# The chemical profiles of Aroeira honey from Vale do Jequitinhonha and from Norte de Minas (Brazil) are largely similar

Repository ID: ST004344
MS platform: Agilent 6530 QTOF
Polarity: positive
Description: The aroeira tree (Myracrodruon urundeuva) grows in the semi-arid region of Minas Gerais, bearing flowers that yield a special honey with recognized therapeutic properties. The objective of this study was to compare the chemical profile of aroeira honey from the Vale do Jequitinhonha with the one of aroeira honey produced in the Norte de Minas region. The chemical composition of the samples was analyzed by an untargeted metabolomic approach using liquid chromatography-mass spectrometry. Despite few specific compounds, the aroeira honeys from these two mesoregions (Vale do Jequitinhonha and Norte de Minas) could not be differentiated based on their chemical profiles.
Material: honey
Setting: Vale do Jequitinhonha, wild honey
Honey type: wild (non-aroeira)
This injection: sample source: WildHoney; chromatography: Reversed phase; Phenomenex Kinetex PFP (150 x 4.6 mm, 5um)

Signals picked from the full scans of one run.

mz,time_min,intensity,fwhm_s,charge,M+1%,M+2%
125.928,4.58,1.3e3,2,-,-,-
241.027,4.58,1.0e3,9,-,-,-
265.118,4.58,1.0e3,7,-,-,-
138.964,4.59,2.8e3,34,-,-,-
308.111,4.59,1.2e3,4,-,-,-
328.133,4.59,9.6e2,9,-,-,-
218.932,4.60,1.0e3,18,-,-,-
127.073,4.61,1.0e3,13,-,-,-
145.049,4.62,1.2e3,9,-,-,-
179.071,4.63,9.7e2,9,-,-,-
158.997,4.64,1.0e3,8,-,-,-
168.951,4.64,9.5e2,16,-,-,-
204.057,4.66,1.0e3,5,-,-,-
269.107,4.67,3.6e3,7,-,-,-
109.944,4.67,1.6e3,4,-,-,-
125.929,4.67,1.2e3,3,-,-,-
122.098,4.67,2.0e3,3,-,-,-
106.973,4.67,1.1e3,22,-,-,-
120.908,4.69,1.1e3,7,-,-,-
265.026,4.70,1.4e3,3,-,-,-
170.994,4.70,1.0e3,6,-,-,-
119.037,4.71,1.2e3,7,-,-,-
360.166,4.71,9.7e2,32,-,-,-
286.093,4.72,9.4e2,15,-,-,-
165.055,4.73,1.3e3,9,-,-,-
303.148,4.73,1.1e3,10,-,-,-
170.997,4.74,1.5e3,12,-,-,-
223.064,4.74,9.6e2,18,-,-,-
109.029,4.75,2.4e3,26,-,-,-
365.105,4.75,2.0e3,10,-,-,-
144.103,4.75,1.4e3,8,-,-,-
328.130,4.76,2.8e3,22,1,23,-
175.920,4.76,1.7e3,62,-,-,-
152.070,4.76,1.0e3,6,-,-,-
157.009,4.77,1.6e3,10,-,-,-
114.067,4.77,1.3e3,6,-,-,-
125.024,4.77,1.2e3,10,-,-,-
381.100,4.77,1.1e3,13,-,-,-
365.134,4.77,1.6e3,12,-,-,-
193.930,4.77,1.5e3,29,-,-,-
